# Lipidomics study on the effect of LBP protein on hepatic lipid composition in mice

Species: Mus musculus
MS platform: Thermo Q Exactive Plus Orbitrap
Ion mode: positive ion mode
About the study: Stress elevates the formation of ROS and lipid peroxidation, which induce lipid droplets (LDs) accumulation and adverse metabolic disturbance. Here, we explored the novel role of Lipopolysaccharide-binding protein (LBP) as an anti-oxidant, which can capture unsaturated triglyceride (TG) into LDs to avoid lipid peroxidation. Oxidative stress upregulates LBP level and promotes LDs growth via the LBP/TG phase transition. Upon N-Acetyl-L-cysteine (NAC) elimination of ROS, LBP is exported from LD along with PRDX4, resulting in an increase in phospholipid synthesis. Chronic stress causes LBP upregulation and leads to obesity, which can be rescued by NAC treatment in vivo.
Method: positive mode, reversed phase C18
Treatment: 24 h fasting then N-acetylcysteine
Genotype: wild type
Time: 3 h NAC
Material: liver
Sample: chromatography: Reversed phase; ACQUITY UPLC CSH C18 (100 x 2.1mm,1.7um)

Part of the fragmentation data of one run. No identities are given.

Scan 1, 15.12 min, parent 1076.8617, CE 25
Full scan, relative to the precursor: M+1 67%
102.1279	100

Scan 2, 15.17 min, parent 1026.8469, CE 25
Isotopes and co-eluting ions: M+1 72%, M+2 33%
102.1278	100

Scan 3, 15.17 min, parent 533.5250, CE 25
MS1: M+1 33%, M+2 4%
301.2143	1
533.5252	100

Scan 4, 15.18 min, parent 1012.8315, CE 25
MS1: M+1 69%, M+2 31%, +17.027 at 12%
88.1124	100

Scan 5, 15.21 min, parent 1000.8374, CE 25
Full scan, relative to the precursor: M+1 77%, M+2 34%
102.1279	100

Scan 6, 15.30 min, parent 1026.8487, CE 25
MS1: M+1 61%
88.1125	4
102.1279	100

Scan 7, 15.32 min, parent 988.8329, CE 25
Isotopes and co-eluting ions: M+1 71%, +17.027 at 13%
88.1125	100
599.5020	5

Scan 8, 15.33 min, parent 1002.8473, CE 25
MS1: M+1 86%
102.1280	100

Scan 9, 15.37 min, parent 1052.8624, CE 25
102.1279	100

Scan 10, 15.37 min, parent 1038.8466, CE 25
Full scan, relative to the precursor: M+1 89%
88.1124	100

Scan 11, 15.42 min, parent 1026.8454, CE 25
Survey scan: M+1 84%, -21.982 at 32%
102.1279	100

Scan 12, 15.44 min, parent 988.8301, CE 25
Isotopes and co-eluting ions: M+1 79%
88.1124	100

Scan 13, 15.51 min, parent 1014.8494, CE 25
88.1125	100

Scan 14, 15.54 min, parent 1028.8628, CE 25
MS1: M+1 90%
102.1279	100

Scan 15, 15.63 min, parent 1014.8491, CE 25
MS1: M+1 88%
88.1124	100

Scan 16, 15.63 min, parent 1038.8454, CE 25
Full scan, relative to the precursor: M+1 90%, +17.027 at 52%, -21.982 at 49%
88.1125	100

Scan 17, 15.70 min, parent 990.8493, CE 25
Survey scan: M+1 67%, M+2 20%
88.1125	100
102.1280	38

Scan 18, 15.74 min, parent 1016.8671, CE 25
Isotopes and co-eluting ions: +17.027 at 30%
88.1124	100
102.1280	9

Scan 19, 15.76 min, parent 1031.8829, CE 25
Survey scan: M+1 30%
102.1279	100
103.1312	10

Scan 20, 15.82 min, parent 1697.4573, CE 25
81.0703	14
95.0859	14
109.1014	10
263.2363	16
547.4714	74
548.4745	34
573.4867	100
574.4899	54
599.5027	93
600.5063	52

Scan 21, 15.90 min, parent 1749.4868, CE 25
81.0703	10
95.0858	10
109.1013	6
263.2363	9
573.4862	27
575.5022	20
597.4869	21
599.5018	100
601.5178	9
879.7413	7

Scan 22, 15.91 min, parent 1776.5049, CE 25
81.0703	9
95.0858	9
109.1013	5
263.2362	9
597.4875	8
599.5021	100
600.5054	52
601.5175	9
879.7416	6
880.7448	6

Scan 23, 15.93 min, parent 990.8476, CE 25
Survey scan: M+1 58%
88.1124	100

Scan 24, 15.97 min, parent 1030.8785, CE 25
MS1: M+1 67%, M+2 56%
102.1280	100

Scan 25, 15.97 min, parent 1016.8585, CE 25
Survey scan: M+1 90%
88.1124	100

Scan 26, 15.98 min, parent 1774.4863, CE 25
81.0703	12
95.0859	14
313.2730	12
573.4868	15
575.5024	100
576.5057	45
597.4873	16
623.5035	15
647.5030	18
648.5062	10

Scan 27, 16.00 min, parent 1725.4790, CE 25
243.2102	21
261.2207	21
573.4863	45
574.4904	46
575.5016	100
576.5056	89
577.5094	24
597.4876	51
598.4907	51
599.4974	25

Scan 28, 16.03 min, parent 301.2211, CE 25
78.6681	29
78.6729	31
85.5983	28
98.2723	29
152.7962	29
255.2092	30
301.2181	100

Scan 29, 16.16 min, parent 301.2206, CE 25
76.0512	81
85.0219	88
109.1009	89
110.9456	87
128.1316	100

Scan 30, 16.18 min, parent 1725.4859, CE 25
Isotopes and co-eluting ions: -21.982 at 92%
95.0858	21
547.4706	23
549.4865	37
573.4863	32
575.5021	100
576.5052	50
577.5175	36
601.5183	36
602.5213	21
623.5020	26

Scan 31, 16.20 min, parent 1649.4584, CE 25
523.4709	45
547.4711	75
548.4746	40
549.4866	63
550.4901	31
573.4865	50
574.4904	28
575.5022	100
576.5055	56
601.5183	22

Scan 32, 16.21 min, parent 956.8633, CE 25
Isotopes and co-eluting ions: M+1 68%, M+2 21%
102.1279	100

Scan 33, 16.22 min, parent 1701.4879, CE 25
549.4869	29
550.4902	15
573.4867	37
574.4902	19
575.5020	100
576.5053	52
599.5025	39
600.5060	22
601.5183	22
602.5214	13

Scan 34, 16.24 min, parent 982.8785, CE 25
102.1280	100

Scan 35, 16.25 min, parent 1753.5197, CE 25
81.0714	14
95.0870	15
109.1012	9
263.2362	16
575.5020	80
576.5052	39
599.5021	100
600.5057	53
601.5176	98
602.5210	54

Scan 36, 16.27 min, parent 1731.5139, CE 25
81.0703	12
95.0858	15
575.5019	60
576.5053	100
577.5089	80
578.5125	32
599.5024	32
600.5060	60
601.5094	52
602.5147	23

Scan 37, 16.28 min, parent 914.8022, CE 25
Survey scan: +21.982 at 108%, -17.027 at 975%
81.0705	63
83.0860	46
95.0859	55
144.9134	38
264.2682	95
599.5027	52
601.5173	100
603.5308	99
615.5010	82
617.5171	41

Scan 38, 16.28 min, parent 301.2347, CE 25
127.0328	73
139.0056	82
191.8796	100

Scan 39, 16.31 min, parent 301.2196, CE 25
83.1234	88
96.7505	85
99.6375	88
132.8337	84
192.6523	100

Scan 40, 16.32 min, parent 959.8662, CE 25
81.0703	4
95.0858	4
102.1279	100
103.1313	31
264.2679	94
265.2713	35
301.2391	3
612.6089	16
613.6096	24
941.8514	9

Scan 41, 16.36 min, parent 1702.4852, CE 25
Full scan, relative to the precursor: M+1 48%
95.0858	16
313.2732	16
551.5018	22
573.4863	55
574.4888	28
575.5021	100
576.5052	49
577.5177	27
599.5022	59
600.5060	32

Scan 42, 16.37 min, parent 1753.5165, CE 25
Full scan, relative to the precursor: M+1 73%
81.0714	11
95.0870	13
109.1013	9
263.2363	10
573.4866	11
575.5022	81
577.5173	17
599.5022	100
601.5179	81
603.5341	18

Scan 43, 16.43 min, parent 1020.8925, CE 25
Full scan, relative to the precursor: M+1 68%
88.1124	100
102.1280	5

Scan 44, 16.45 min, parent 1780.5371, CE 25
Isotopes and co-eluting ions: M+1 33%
203.1790	24
313.2754	22
339.2882	22
575.5023	29
577.5173	100
578.5211	48
599.5022	39
601.5181	23
625.5182	42
626.5214	23

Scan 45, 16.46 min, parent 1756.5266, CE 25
575.5007	47
576.5051	54
577.5154	95
578.5212	100
579.5245	50
589.5191	87
590.5214	43
599.5026	95
600.5066	91
601.5135	55

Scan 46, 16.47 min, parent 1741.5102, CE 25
551.5020	44
563.5020	35
575.5023	59
577.5182	83
578.5208	43
589.5184	87
590.5214	47
599.5024	100
600.5063	51
601.5193	35

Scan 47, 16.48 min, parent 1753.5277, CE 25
203.1791	35
269.2257	25
287.2361	28
313.2729	34
551.5024	48
575.5025	46
577.5179	100
578.5216	51
599.5026	66
600.5063	37

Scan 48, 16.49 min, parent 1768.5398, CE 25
95.0858	33
577.5176	100
578.5217	45
589.5184	79
590.5208	45
599.5027	77
600.5067	39
601.5182	41
603.5341	41
625.5189	42

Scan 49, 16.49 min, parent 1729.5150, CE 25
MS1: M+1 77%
203.1790	21
287.2363	16
549.4864	36
551.5023	25
575.5020	67
577.5175	100
599.5024	35
601.5175	19
603.5340	30
625.5179	24

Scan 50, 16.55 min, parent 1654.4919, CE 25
523.4708	28
549.4868	54
550.4895	26
551.5020	56
552.5032	29
575.5024	100
576.5054	60
577.5185	36
578.5223	20
601.5156	14

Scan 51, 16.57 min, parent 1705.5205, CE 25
81.0703	7
95.0858	8
551.5021	25
552.5056	12
575.5020	100
576.5053	52
577.5174	38
578.5211	19
601.5181	43
602.5212	24

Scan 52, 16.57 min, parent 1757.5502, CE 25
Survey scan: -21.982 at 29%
95.0858	8
265.2519	7
575.5023	29
576.5055	14
577.5176	27
578.5212	14
601.5178	100
602.5211	53
603.5334	33
604.5369	18

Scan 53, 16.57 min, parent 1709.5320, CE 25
552.5059	28
553.5084	19
575.5024	57
576.5056	100
577.5108	99
578.5172	66
579.5233	34
601.5189	21
602.5216	41
603.5250	35

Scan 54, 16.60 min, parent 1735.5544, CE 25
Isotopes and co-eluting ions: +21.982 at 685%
575.5022	48
576.5054	84
577.5121	100
578.5186	93
579.5241	57
580.5274	19
601.5181	48
602.5212	88
603.5250	74
604.5302	36

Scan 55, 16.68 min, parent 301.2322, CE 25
150.8492	95
167.0045	100
186.9157	95

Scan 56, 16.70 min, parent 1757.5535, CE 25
95.0858	12
575.5023	43
576.5054	23
577.5177	38
578.5211	20
599.5024	12
601.5178	100
602.5213	54
603.5335	47
604.5372	24

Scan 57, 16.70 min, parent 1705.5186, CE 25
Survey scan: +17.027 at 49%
81.0703	7
95.0858	9
551.5021	26
552.5051	12
575.5021	100
576.5054	52
577.5175	39
578.5212	20
601.5182	43
602.5212	23

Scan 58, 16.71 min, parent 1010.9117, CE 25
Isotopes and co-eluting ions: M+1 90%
102.1279	100

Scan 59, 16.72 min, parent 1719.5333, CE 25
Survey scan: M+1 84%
95.0859	11
551.5032	10
563.5020	29
565.5180	17
575.5022	100
577.5179	59
589.5182	41
591.5338	15
601.5183	73
603.5342	20

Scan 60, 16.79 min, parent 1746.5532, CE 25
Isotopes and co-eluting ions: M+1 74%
575.5021	75
576.5051	41
577.5178	52
578.5209	23
589.5183	48
590.5214	25
591.5337	39
601.5184	100
602.5217	52
603.5346	24
